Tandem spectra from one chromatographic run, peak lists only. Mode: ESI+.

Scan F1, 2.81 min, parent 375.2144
[375.2137, 100]; [345.0598, 1]; [276.1279, 4]; [275.1247, 52]; [114.0914, 8]

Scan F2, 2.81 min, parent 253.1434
[253.1420, 15]; [235.1324, 12]; [217.1219, 7]; [207.1376, 9]; [189.1272, 31]; [171.1163, 16]; [166.1304, 8]; [165.1271, 100]; [147.1166, 36]; [145.1010, 26]; [131.0854, 7]; [119.0857, 6]; [105.0700, 5]; [81.0703, 6]

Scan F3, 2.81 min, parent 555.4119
[454.3301, 5]; [453.3415, 4]; [358.2702, 7]; [341.2425, 18]; [340.2595, 5]; [322.2464, 5]; [245.1858, 9]; [228.1590, 42]; [227.1755, 8]; [209.1651, 8]; [115.0949, 4]; [114.0914, 100]; [113.1076, 3]; [96.0809, 8]

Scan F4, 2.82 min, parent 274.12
[257.1074, 3]; [256.1044, 32]; [255.1012, 100]; [228.1096, 28]; [227.1062, 99]; [215.1065, 8]; [213.0902, 2]; [212.0830, 4]; [209.0957, 7]; [199.1115, 4]

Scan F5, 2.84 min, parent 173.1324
[173.1324, 45]; [158.1089, 6]; [145.1012, 29]; [144.0935, 6]; [143.0854, 3]; [132.0887, 7]; [131.0855, 100]; [129.0700, 3]; [119.0856, 9]; [117.0701, 11]; [105.0701, 27]; [93.0703, 4]; [91.0546, 4]; [81.0703, 6]

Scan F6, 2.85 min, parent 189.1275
[189.1272, 77]; [172.1199, 6]; [171.1166, 59]; [156.0933, 20]; [147.1167, 20]; [145.1010, 25]; [143.0855, 13]; [131.0855, 12]; [120.0888, 6]; [119.0856, 100]; [109.0650, 8]; [105.0701, 6]; [91.0545, 3]; [71.0497, 4]

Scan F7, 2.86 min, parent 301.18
[301.1795, 100]; [254.1973, 8]; [243.1018, 8]; [241.0854, 7]; [199.1118, 5]; [163.0752, 60]; [137.0960, 6]; [135.0802, 15]; [133.1011, 6]; [122.0680, 6]; [121.0649, 96]; [117.0698, 6]; [109.1012, 12]; [95.0857, 8]

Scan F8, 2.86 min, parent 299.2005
[299.2007, 27]; [255.2097, 15]; [254.1987, 22]; [253.1950, 50]; [197.1326, 20]; [171.1168, 16]; [169.1012, 18]; [163.0752, 70]; [157.1012, 18]; [145.1013, 20]; [121.0649, 100]; [109.1014, 27]; [95.0858, 17]; [81.0704, 17]

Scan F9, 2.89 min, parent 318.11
[271.0960, 10]; [258.0837, 5]; [257.0807, 14]; [244.1046, 6]; [243.1014, 14]; [231.0605, 20]; [230.0894, 17]; [230.0560, 81]; [229.0850, 58]; [229.0495, 77]; [216.0734, 30]; [215.1058, 9]; [215.0700, 100]; [201.0908, 20]

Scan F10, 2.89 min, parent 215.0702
[215.0700, 100]; [205.0862, 1]; [197.0972, 1]; [188.0781, 1]; [187.0752, 6]; [174.0674, 1]; [160.0839, 2]; [159.0802, 23]; [144.0567, 5]; [141.0697, 5]; [131.0855, 7]; [91.0543, 1]; [63.8836, 2]

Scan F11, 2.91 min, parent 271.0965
[271.0962, 8]; [243.1012, 38]; [229.0855, 55]; [225.0905, 22]; [202.0939, 11]; [201.0907, 100]; [197.0959, 7]; [173.0956, 12]; [151.1116, 8]; [133.1011, 21]; [109.1013, 16]; [107.0859, 10]; [105.0701, 7]; [67.0547, 8]

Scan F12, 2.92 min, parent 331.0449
[331.0444, 58]; [317.0251, 6]; [316.0210, 49]; [315.0135, 8]; [300.0220, 13]; [299.0182, 100]; [271.0231, 14]; [245.0447, 2]; [114.0914, 3]

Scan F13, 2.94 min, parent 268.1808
[268.1803, 14]; [196.0949, 4]; [195.0914, 45]; [175.1226, 13]; [75.1002, 3]; [74.0969, 100]; [64.0445, 2]

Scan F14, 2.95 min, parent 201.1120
[201.1118, 31]; [195.0803, 2]; [177.9560, 5]; [155.9744, 4]; [147.0651, 12]; [130.0578, 3]; [129.0546, 53]; [112.0475, 4]; [111.0443, 100]; [102.0633, 3]; [101.0600, 76]; [83.0496, 22]; [59.0498, 3]; [55.0549, 63]

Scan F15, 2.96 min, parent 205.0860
[205.0854, 8]; [190.0622, 13]; [174.0630, 5]; [173.0595, 58]; [161.0598, 6]; [155.0602, 19]; [146.0680, 8]; [145.0647, 100]; [118.0734, 3]; [117.0700, 41]; [115.0543, 8]; [103.0545, 2]; [84.9600, 2]

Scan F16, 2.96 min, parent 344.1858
[344.1852, 88]; [327.1781, 15]; [326.1747, 93]; [309.1676, 13]; [308.1642, 89]; [266.1171, 34]; [218.0810, 69]; [216.1016, 11]; [204.0652, 8]; [202.0860, 7]; [189.0737, 7]; [188.0704, 100]; [176.0704, 53]; [109.1013, 15]

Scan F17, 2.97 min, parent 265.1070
[217.0860, 50]; [205.0860, 23]; [203.0699, 12]; [190.0620, 25]; [187.0759, 5]; [173.0597, 100]; [168.9615, 16]; [159.0808, 5]; [150.9511, 39]; [145.0648, 47]; [131.0854, 4]; [117.0701, 13]; [114.0915, 10]; [61.0112, 13]

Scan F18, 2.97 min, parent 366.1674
[366.1675, 100]; [348.1569, 5]; [241.0665, 1]; [240.0629, 14]; [114.0915, 3]

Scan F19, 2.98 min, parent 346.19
[346.1911, 31]; [328.1808, 32]; [327.1779, 100]; [310.1704, 28]; [309.1674, 99]; [267.1203, 44]; [220.0864, 11]; [219.0843, 57]; [218.0809, 37]; [190.0761, 12]; [189.0738, 80]; [188.0703, 62]; [177.0738, 37]; [176.0704, 36]

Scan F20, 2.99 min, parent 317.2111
[317.2105, 100]; [299.2000, 94]; [281.1895, 24]; [253.1952, 23]; [213.1273, 42]; [187.1116, 48]; [185.1320, 29]; [173.0958, 23]; [161.0960, 33]; [157.1006, 23]; [119.0857, 23]; [107.0858, 23]; [105.0703, 25]; [95.0858, 23]

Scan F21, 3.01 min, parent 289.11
[272.0994, 9]; [271.0963, 74]; [244.1039, 3]; [243.1012, 30]; [228.0775, 4]; [225.0903, 2]; [215.1062, 6]; [212.0828, 6]; [196.0950, 25]; [195.0916, 100]; [94.0655, 12]; [92.0496, 3]

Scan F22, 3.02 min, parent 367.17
[367.1704, 100]; [349.1573, 3]; [348.1563, 12]; [335.1823, 28]; [301.0339, 2]; [261.0421, 2]; [241.0651, 7]; [240.0630, 31]; [223.1307, 2]; [207.0999, 3]; [165.0895, 2]; [114.0914, 9]; [99.0442, 3]; [95.0855, 2]

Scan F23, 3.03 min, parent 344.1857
[344.1854, 82]; [327.1782, 11]; [326.1748, 87]; [309.1683, 11]; [308.1642, 88]; [266.1173, 32]; [218.0810, 71]; [216.1014, 7]; [204.0654, 7]; [202.0858, 7]; [189.0739, 8]; [188.0704, 100]; [176.0705, 49]; [109.1015, 12]

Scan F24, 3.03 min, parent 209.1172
[203.9381, 43]; [163.1116, 47]; [145.1011, 63]; [135.1168, 84]; [121.1012, 25]; [107.0858, 69]; [95.0858, 100]; [93.0702, 97]; [83.0860, 27]; [81.0704, 53]; [79.0547, 58]; [69.0704, 28]; [67.0548, 32]; [55.0549, 29]

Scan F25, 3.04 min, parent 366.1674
[366.1673, 100]; [356.7970, 1]; [348.1548, 7]; [348.1159, 1]; [335.1825, 5]; [275.1623, 1]; [261.0409, 3]; [241.0667, 1]; [240.0631, 15]; [228.1598, 1]; [213.0267, 1]; [125.0962, 1]; [114.0915, 8]; [99.0444, 1]

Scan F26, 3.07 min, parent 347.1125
[328.1787, 9]; [288.0945, 13]; [287.0908, 100]; [269.0792, 14]; [259.0963, 35]; [259.0598, 49]; [253.0859, 6]; [243.1010, 15]; [241.0853, 28]; [227.0698, 16]; [225.0902, 12]; [215.1063, 19]; [201.0542, 8]; [114.0914, 23]

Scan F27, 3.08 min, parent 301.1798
[301.1795, 47]; [283.1688, 100]; [255.1013, 42]; [191.1065, 44]; [165.1272, 73]; [163.0751, 87]; [149.0959, 76]; [133.1011, 48]; [123.1169, 58]; [121.0648, 62]; [111.0806, 42]; [109.1013, 64]; [109.0649, 33]; [107.0493, 39]

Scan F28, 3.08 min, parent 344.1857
[344.1851, 90]; [327.1779, 15]; [326.1744, 97]; [309.1670, 14]; [308.1640, 88]; [298.1794, 7]; [266.1169, 36]; [218.0809, 68]; [216.1012, 10]; [189.0739, 7]; [188.0703, 100]; [176.0704, 53]; [121.1012, 9]; [109.1013, 11]

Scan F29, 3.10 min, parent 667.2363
[667.2325, 5]; [441.1466, 9]; [440.1434, 100]; [425.1197, 32]; [205.0466, 21]; [159.8531, 4]; [114.0910, 9]; [98.9379, 3]; [98.0689, 4]

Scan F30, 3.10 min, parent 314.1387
[314.1391, 11]; [296.1279, 34]; [257.0997, 9]; [256.0965, 99]; [254.1176, 9]; [244.0961, 14]; [241.0855, 8]; [206.0446, 100]; [188.0337, 12]; [162.0548, 19]; [153.0909, 17]; [125.0961, 11]; [109.1014, 11]; [107.0858, 13]

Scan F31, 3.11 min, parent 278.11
[278.1101, 100]; [260.0994, 22]; [259.0961, 58]; [244.0726, 4]; [229.0494, 11]; [228.0731, 4]; [227.0698, 13]; [219.0661, 5]; [206.0530, 22]; [205.0493, 92]; [191.0342, 4]; [176.0420, 3]; [175.0386, 21]; [149.0232, 8]

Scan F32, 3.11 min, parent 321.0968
[321.0965, 100]; [306.0721, 7]; [304.0902, 1]; [303.0857, 12]; [288.0614, 2]; [273.0390, 5]; [250.0445, 3]; [249.0391, 22]; [248.0308, 3]; [237.0392, 2]; [236.0306, 3]; [235.0230, 3]; [222.0155, 3]; [209.0443, 3]

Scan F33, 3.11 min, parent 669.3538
[344.1853, 7]; [327.1776, 5]; [326.1746, 52]; [309.1673, 10]; [308.1641, 100]; [268.1324, 6]; [266.1174, 12]; [256.1338, 3]; [228.1021, 3]; [216.1025, 5]; [202.0862, 17]; [188.0703, 7]; [176.0701, 8]; [114.0913, 3]

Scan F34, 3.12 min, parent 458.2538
[458.2533, 100]; [440.2425, 21]; [422.2314, 17]; [333.1513, 8]; [332.1487, 58]; [312.1600, 7]; [302.1381, 22]; [294.1482, 8]; [290.1380, 10]; [252.1019, 5]; [204.0653, 11]; [174.0549, 5]; [162.0545, 6]; [114.0914, 7]

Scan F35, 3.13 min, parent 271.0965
[271.0963, 100]; [256.0718, 7]; [254.0896, 6]; [253.0856, 41]; [243.1014, 47]; [229.0856, 11]; [228.0772, 8]; [225.0908, 39]; [215.1066, 24]; [212.0833, 8]; [211.0753, 8]; [201.0910, 14]; [201.0553, 6]; [197.0958, 10]

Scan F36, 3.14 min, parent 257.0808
[257.0805, 95]; [242.0571, 8]; [240.0733, 9]; [239.0700, 60]; [229.0855, 13]; [215.0702, 5]; [213.1595, 4]; [212.0786, 11]; [211.0751, 100]; [201.0909, 11]; [187.0752, 11]; [183.0804, 7]; [95.0860, 4]; [81.0704, 3]

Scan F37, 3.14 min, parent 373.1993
[373.1980, 35]; [356.1961, 12]; [341.1717, 28]; [340.1962, 14]; [339.1926, 100]; [314.1815, 8]; [313.1776, 72]; [312.1591, 17]; [299.1618, 9]; [295.1511, 10]; [294.1485, 26]; [252.1017, 15]; [229.0832, 63]; [63.8965, 9]

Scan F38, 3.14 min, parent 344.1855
[344.1853, 42]; [327.1782, 15]; [326.1748, 100]; [309.1681, 4]; [308.1643, 30]; [298.1796, 5]; [266.1176, 12]; [218.0813, 4]; [216.1017, 4]; [204.0655, 3]; [188.0704, 20]; [177.0737, 4]; [176.0705, 52]; [121.1014, 3]

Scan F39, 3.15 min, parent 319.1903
[301.1794, 100]; [283.1693, 61]; [259.1689, 38]; [257.1533, 28]; [255.1741, 44]; [241.1586, 53]; [223.1481, 40]; [213.1640, 32]; [157.1015, 28]; [149.0961, 38]; [133.1010, 28]; [123.0806, 33]; [119.0856, 42]; [107.0856, 36]

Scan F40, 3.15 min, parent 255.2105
[255.2105, 100]; [213.1615, 15]; [212.1558, 77]; [185.1323, 17]; [173.1324, 31]; [171.1166, 33]; [157.1011, 29]; [145.1010, 16]; [143.0855, 18]; [131.0855, 22]; [119.0857, 20]; [105.0701, 48]; [81.0704, 17]; [69.0705, 23]

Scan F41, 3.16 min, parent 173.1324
[173.1324, 47]; [158.1090, 6]; [149.9402, 5]; [145.1012, 28]; [144.0938, 6]; [132.0887, 9]; [131.0856, 100]; [129.0698, 3]; [119.0857, 11]; [117.0701, 13]; [105.0702, 24]; [93.0702, 4]; [91.0546, 6]; [81.0704, 5]

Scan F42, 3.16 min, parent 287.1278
[287.1275, 23]; [270.1202, 7]; [269.1169, 56]; [255.0970, 7]; [254.0935, 54]; [251.1064, 13]; [242.1255, 12]; [241.1221, 100]; [227.1057, 7]; [227.0706, 5]; [226.0986, 15]; [223.1116, 22]; [213.1271, 13]; [187.0753, 8]

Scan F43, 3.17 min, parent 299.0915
[257.0807, 41]; [255.1011, 20]; [254.0887, 10]; [253.1948, 21]; [253.0857, 100]; [245.0441, 16]; [239.0698, 32]; [225.0908, 74]; [211.0753, 40]; [201.0909, 13]; [201.0544, 65]; [197.0962, 26]; [69.0341, 28]; [64.0818, 15]

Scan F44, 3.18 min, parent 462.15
[462.1447, 34]; [446.1192, 6]; [286.0395, 7]; [285.0368, 26]; [271.0166, 6]; [270.0125, 19]; [200.0972, 9]; [199.0939, 48]; [185.0784, 13]; [115.0368, 15]; [114.0915, 26]; [114.0243, 8]; [113.0210, 100]; [98.0340, 19]

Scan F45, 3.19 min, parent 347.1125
[264.0580, 8]; [263.0547, 100]; [262.0469, 5]; [261.0388, 7]; [249.0348, 5]; [248.0313, 52]; [233.0442, 36]; [231.0284, 10]; [230.0207, 7]; [219.0287, 6]; [203.0337, 9]; [85.0652, 19]; [67.0548, 17]; [55.0550, 7]

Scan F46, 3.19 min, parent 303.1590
[303.1581, 28]; [243.1374, 64]; [215.1067, 43]; [203.1066, 43]; [201.0909, 100]; [189.0908, 57]; [187.0752, 29]; [177.0911, 21]; [175.0753, 41]; [159.0804, 32]; [145.1010, 22]; [137.0593, 36]; [119.0855, 25]; [114.0917, 25]

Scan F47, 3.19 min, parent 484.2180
[437.3081, 2]; [269.0812, 3]; [264.0580, 10]; [263.0545, 100]; [261.0381, 4]; [249.0779, 2]; [248.0305, 10]; [247.0612, 3]; [233.0445, 14]; [231.0287, 11]; [228.1590, 3]; [114.0912, 14]; [85.0650, 9]; [67.0549, 3]

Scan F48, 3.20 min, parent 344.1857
[344.1853, 46]; [327.1784, 17]; [326.1746, 100]; [308.1641, 41]; [266.1172, 24]; [218.0814, 14]; [216.1015, 8]; [202.0858, 5]; [200.0702, 12]; [188.0703, 51]; [176.0704, 47]; [121.1013, 7]; [114.0916, 7]; [109.1010, 7]

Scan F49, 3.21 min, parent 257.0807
[257.0804, 100]; [240.0731, 11]; [239.0699, 92]; [229.0855, 7]; [220.0597, 9]; [215.0701, 7]; [212.0785, 7]; [211.0751, 72]; [201.0908, 7]; [187.0751, 10]; [183.0803, 5]; [117.0700, 6]; [105.0338, 23]; [91.0546, 7]

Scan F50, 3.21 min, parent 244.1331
[244.1329, 100]; [203.0892, 1]; [202.0860, 12]; [189.0739, 4]; [188.0704, 40]

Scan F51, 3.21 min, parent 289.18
[289.1794, 100]; [253.1579, 1]; [199.1122, 1]; [187.1114, 2]; [185.0958, 13]; [177.0906, 1]; [175.0753, 3]; [173.0960, 2]; [161.0958, 4]; [159.0795, 1]; [137.0595, 1]; [135.0798, 2]; [135.0439, 6]; [121.1012, 3]

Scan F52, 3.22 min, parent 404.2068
[386.1949, 4]; [313.1619, 5]; [312.1590, 48]; [295.1522, 12]; [294.1484, 100]; [254.1168, 6]; [252.1015, 25]; [202.0860, 10]; [188.0702, 6]; [174.0547, 12]; [162.0547, 16]; [121.1011, 4]; [114.0913, 3]; [64.0644, 4]

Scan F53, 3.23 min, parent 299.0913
[281.0794, 12]; [257.0803, 40]; [255.1012, 21]; [254.0885, 12]; [253.0854, 100]; [245.0441, 20]; [239.0699, 33]; [235.0751, 10]; [225.0906, 77]; [211.0751, 48]; [201.0900, 12]; [201.0543, 62]; [197.0960, 23]; [69.0340, 29]

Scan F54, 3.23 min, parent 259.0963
[259.0959, 54]; [243.0653, 2]; [242.0890, 13]; [241.0855, 100]; [225.8861, 2]; [215.1065, 6]; [214.0939, 3]; [213.0907, 19]; [207.8755, 2]

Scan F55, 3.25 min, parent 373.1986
[373.1972, 53]; [341.1713, 51]; [340.1957, 18]; [339.1926, 100]; [313.1768, 61]; [312.1595, 24]; [229.0836, 48]; [185.0573, 7]; [162.0551, 15]; [160.0856, 79]; [114.0913, 49]; [93.0314, 8]; [64.9406, 10]; [64.9371, 14]

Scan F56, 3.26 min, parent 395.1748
[395.1741, 3]; [312.1194, 6]; [311.1166, 53]; [294.0897, 2]; [182.1537, 18]; [114.0914, 3]; [99.0998, 4]; [98.0966, 100]; [96.0811, 3]; [64.0708, 3]; [57.0705, 2]

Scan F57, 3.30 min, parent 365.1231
[264.0578, 10]; [263.0546, 100]; [262.0459, 3]; [261.0392, 3]; [249.0345, 4]; [248.0312, 51]; [233.0440, 13]; [233.0090, 3]; [231.0280, 4]; [230.0206, 5]; [219.0286, 3]; [203.0334, 4]; [85.0651, 6]; [67.0548, 5]

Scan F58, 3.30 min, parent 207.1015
[189.0910, 41]; [184.9690, 31]; [161.0959, 54]; [143.0852, 17]; [133.1010, 25]; [119.0491, 16]; [115.9642, 20]; [109.0285, 100]; [107.0493, 54]; [105.0702, 17]; [91.0545, 26]; [83.0860, 19]; [79.0547, 18]; [67.0548, 22]

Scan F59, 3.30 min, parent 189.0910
[189.0909, 100]; [171.0803, 42]; [161.0960, 56]; [153.0693, 13]; [147.0441, 12]; [143.0854, 34]; [133.1012, 24]; [123.0442, 18]; [119.0854, 14]; [109.0286, 24]; [107.0494, 35]; [95.0494, 11]; [91.0545, 30]; [67.0549, 23]

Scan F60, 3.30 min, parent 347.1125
[264.0580, 9]; [263.0546, 100]; [262.0466, 4]; [261.0390, 5]; [249.0346, 4]; [248.0313, 55]; [233.0442, 32]; [231.0284, 8]; [230.0206, 8]; [219.0286, 5]; [203.0337, 9]; [85.0652, 16]; [67.0548, 15]; [55.0549, 6]

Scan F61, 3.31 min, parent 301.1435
[301.1432, 17]; [273.1122, 26]; [257.1535, 21]; [256.1414, 13]; [255.1378, 94]; [242.0932, 47]; [241.0860, 40]; [240.1104, 19]; [237.1272, 13]; [231.0652, 25]; [213.1271, 27]; [213.0915, 16]; [187.0753, 100]; [99.0807, 15]

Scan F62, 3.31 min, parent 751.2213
[388.1082, 11]; [387.1049, 100]; [372.0826, 6]; [285.0370, 12]; [269.0056, 3]

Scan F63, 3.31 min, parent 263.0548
[263.0548, 75]; [249.0348, 10]; [248.0314, 100]; [233.0079, 13]; [231.0274, 4]; [230.0209, 18]; [220.0363, 12]; [219.0287, 4]; [205.0128, 5]; [203.0338, 5]; [202.0260, 2]; [192.0416, 6]; [190.0259, 5]; [174.0311, 15]

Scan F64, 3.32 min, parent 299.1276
[299.1269, 9]; [284.1040, 48]; [281.1534, 10]; [268.1081, 29]; [267.1013, 51]; [261.0414, 6]; [256.1057, 6]; [255.1016, 21]; [253.0858, 15]; [240.1097, 11]; [239.1064, 100]; [225.0905, 12]; [211.0752, 8]; [201.0545, 8]

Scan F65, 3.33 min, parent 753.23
[519.0059, 3]; [389.1116, 35]; [388.1081, 100]; [387.1047, 90]; [375.0617, 3]; [374.0553, 17]; [373.0837, 6]; [372.0793, 3]; [308.0111, 2]; [287.0415, 2]; [286.0398, 7]; [285.0369, 15]; [270.0111, 6]; [269.0045, 2]

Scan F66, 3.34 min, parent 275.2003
[275.2002, 100]; [147.1168, 67]; [145.1010, 34]; [133.1012, 99]; [131.0855, 28]; [121.1012, 27]; [119.0856, 70]; [107.0858, 41]; [105.0701, 81]; [95.0860, 36]; [93.0702, 34]; [91.0545, 39]; [81.0703, 44]; [67.0548, 28]

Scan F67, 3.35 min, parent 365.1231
[264.0577, 9]; [263.0548, 100]; [262.0463, 3]; [261.0394, 3]; [249.0347, 3]; [248.0313, 46]; [233.0443, 16]; [233.0079, 3]; [231.0284, 7]; [230.0208, 5]; [219.0285, 3]; [203.0339, 6]; [85.0653, 6]; [67.0549, 7]

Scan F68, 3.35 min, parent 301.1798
[301.1796, 100]; [283.1692, 46]; [257.1533, 20]; [255.1742, 37]; [215.1429, 21]; [187.1117, 20]; [171.1167, 35]; [169.1011, 22]; [157.1011, 31]; [149.0597, 49]; [145.1011, 29]; [123.0806, 33]; [119.0857, 39]; [105.0702, 96]

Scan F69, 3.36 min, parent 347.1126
[264.0583, 9]; [263.0548, 100]; [262.0469, 6]; [261.0384, 6]; [248.0314, 54]; [247.0236, 4]; [233.0443, 36]; [231.0283, 8]; [230.0212, 8]; [219.0285, 5]; [203.0339, 10]; [85.0652, 18]; [67.0548, 16]; [55.0549, 7]

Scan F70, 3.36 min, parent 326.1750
[326.1749, 29]; [309.1674, 8]; [308.1644, 57]; [284.1640, 9]; [267.1202, 13]; [266.1174, 100]; [216.1016, 8]; [202.0858, 7]; [201.0742, 6]; [200.0706, 67]; [188.0705, 34]; [176.0706, 32]; [121.1016, 4]; [109.1014, 23]

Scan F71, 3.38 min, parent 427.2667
[427.2662, 100]; [409.1049, 1]; [235.1681, 1]; [204.8139, 1]; [170.0036, 1]; [157.9288, 1]; [151.9099, 1]; [126.8281, 1]; [121.0287, 2]; [114.9890, 1]; [114.0917, 18]

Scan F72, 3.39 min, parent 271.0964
[271.0960, 18]; [257.1171, 5]; [244.1053, 12]; [243.1013, 100]; [228.0775, 9]; [226.0943, 5]; [225.0909, 50]; [216.1097, 7]; [215.1064, 54]; [201.0908, 12]; [199.0749, 5]; [197.0958, 13]; [187.1118, 12]; [173.0959, 5]

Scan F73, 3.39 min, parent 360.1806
[360.1821, 8]; [343.1727, 18]; [342.1696, 100]; [325.1625, 13]; [324.1593, 95]; [284.1292, 7]; [282.1120, 17]; [272.1276, 4]; [232.0965, 7]; [218.0808, 5]; [204.0653, 13]; [200.0707, 15]; [192.0653, 36]; [114.0913, 5]

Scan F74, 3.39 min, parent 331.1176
[284.0999, 10]; [272.0988, 8]; [271.0962, 63]; [245.0770, 7]; [244.1038, 9]; [244.0729, 64]; [243.1013, 85]; [230.0530, 7]; [229.0827, 9]; [229.0493, 100]; [228.0779, 3]; [225.0910, 7]; [215.1065, 12]; [65.0500, 3]

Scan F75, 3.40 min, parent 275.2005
[275.2001, 100]; [229.1221, 63]; [147.1166, 72]; [145.1010, 31]; [133.1010, 88]; [119.0856, 75]; [107.0856, 34]; [105.0701, 65]; [95.0858, 36]; [93.0701, 33]; [91.0546, 39]; [81.0703, 38]; [69.0704, 24]; [67.0548, 26]

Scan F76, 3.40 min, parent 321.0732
[321.0720, 100]; [312.1580, 25]; [294.1483, 37]; [252.1014, 23]; [174.0542, 25]; [173.1314, 8]; [162.0550, 11]; [107.0859, 9]; [99.0436, 5]; [97.0648, 7]

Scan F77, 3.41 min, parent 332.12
[272.1002, 23]; [271.0961, 57]; [245.0764, 19]; [244.1045, 25]; [244.0729, 59]; [243.1013, 84]; [230.0528, 27]; [229.0827, 9]; [229.0494, 100]; [225.0911, 8]; [215.1067, 10]

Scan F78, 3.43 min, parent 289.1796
[289.1793, 100]; [271.1685, 3]; [271.0954, 3]; [253.1585, 3]; [243.1013, 4]; [215.1065, 1]; [187.1113, 3]; [185.0957, 16]; [173.0957, 2]; [161.0957, 3]; [161.0596, 3]; [135.0436, 9]; [121.1012, 2]; [98.9842, 2]

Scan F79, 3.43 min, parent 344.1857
[344.1858, 23]; [327.1780, 17]; [326.1745, 100]; [311.1266, 5]; [309.1668, 7]; [308.1640, 53]; [266.1169, 26]; [216.1013, 5]; [202.0858, 5]; [200.0705, 11]; [188.0703, 36]; [176.0703, 40]; [161.0595, 9]; [109.1015, 6]

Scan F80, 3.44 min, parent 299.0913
[299.0911, 96]; [284.0679, 13]; [272.1001, 13]; [271.0960, 100]; [257.0805, 25]; [256.0724, 52]; [255.1020, 12]; [253.0856, 43]; [239.0704, 17]; [225.0906, 37]; [211.0748, 14]; [201.0545, 21]; [197.0960, 10]; [69.0340, 10]

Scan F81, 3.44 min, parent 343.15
[326.1747, 100]; [311.1274, 11]; [308.1642, 50]; [293.1169, 8]; [266.1171, 28]; [265.0860, 12]; [202.0865, 7]; [200.0704, 11]; [188.0703, 35]; [176.0703, 30]; [175.0754, 9]; [161.0595, 22]; [121.1011, 5]; [109.1014, 5]

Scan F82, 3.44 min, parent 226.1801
[226.1798, 31]; [180.1744, 100]; [163.1479, 55]; [124.1122, 23]; [121.1012, 40]; [107.0857, 46]; [97.1014, 51]; [95.0858, 56]; [93.0701, 23]; [83.0859, 76]; [81.0703, 72]; [69.0704, 31]; [67.0548, 26]; [55.0549, 23]

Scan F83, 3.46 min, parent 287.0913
[287.0913, 26]; [260.0997, 10]; [259.0961, 100]; [258.1216, 7]; [244.0722, 5]; [241.0856, 32]; [231.1011, 20]; [217.0862, 9]; [213.0907, 41]; [202.0942, 3]; [185.0963, 12]; [98.9846, 8]; [81.0703, 3]; [63.0002, 6]

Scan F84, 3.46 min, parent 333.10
[315.0858, 11]; [272.0980, 11]; [254.0880, 8]; [247.0233, 20]; [245.0809, 5]; [231.0278, 6]; [227.1030, 5]; [226.0943, 6]; [219.0285, 60]; [203.0337, 6]; [191.0340, 25]; [177.0906, 5]; [95.0492, 5]; [69.0704, 100]

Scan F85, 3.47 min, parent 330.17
[313.1621, 15]; [312.1589, 100]; [295.1514, 3]; [294.1484, 25]; [271.0927, 5]; [253.0850, 7]; [252.1014, 8]; [229.0494, 3]; [227.1071, 3]; [225.0900, 3]; [202.0862, 5]; [174.0546, 10]; [162.0547, 27]; [121.1012, 4]

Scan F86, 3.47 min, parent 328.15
[328.1531, 16]; [310.1431, 30]; [271.1150, 10]; [270.1119, 100]; [268.1324, 11]; [258.1122, 13]; [242.1172, 7]; [221.0632, 7]; [220.0601, 80]; [202.0496, 28]; [176.0704, 24]; [153.0908, 12]; [125.0963, 7]; [107.0857, 8]

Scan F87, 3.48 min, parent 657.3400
[346.1921, 19]; [345.1885, 59]; [344.1849, 53]; [327.1776, 35]; [326.1748, 27]; [309.1677, 23]; [308.1640, 22]; [296.1544, 25]; [295.1516, 100]; [294.1483, 95]; [218.0807, 14]; [188.0701, 20]; [176.0704, 14]; [63.9984, 16]

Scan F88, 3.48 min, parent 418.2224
[400.2121, 6]; [327.1783, 6]; [326.1747, 43]; [309.1674, 17]; [308.1642, 100]; [268.1324, 6]; [266.1171, 20]; [256.1327, 3]; [216.1018, 9]; [202.0859, 5]; [188.0702, 11]; [176.0702, 16]; [121.1013, 3]; [114.0916, 5]

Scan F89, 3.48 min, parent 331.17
[314.1647, 4]; [313.1622, 40]; [312.1589, 100]; [295.1518, 31]; [294.1483, 81]; [254.1168, 7]; [253.1053, 5]; [252.1015, 20]; [202.0860, 9]; [188.0704, 9]; [174.0546, 22]; [163.0582, 6]; [162.0547, 44]; [121.1011, 6]

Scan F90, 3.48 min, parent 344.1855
[344.1862, 13]; [326.1744, 38]; [308.1640, 32]; [271.0970, 9]; [266.1180, 21]; [256.1328, 12]; [254.1174, 19]; [226.0864, 8]; [218.0814, 8]; [202.0861, 12]; [200.0703, 14]; [188.0704, 100]; [176.0703, 28]; [107.0859, 8]

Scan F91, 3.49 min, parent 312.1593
[312.1591, 100]; [295.1513, 5]; [294.1485, 34]; [284.1636, 3]; [254.1171, 4]; [253.1065, 3]; [252.1016, 31]; [214.0860, 3]; [202.0861, 8]; [188.0704, 7]; [174.0548, 25]; [162.0548, 45]; [151.1115, 3]; [121.1012, 6]

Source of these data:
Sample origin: Euphorbiaceae
MS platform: Q-Exactive Plus
Preparation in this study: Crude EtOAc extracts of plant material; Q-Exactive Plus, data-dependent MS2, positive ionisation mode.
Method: Q-Exactive Plus, ddMS2, positive mode
Setting: New Caledonia
Extract: ethyl acetate
Material: plant crude extract
Title: New Caledonian Euphorbiaceae part1
Accession: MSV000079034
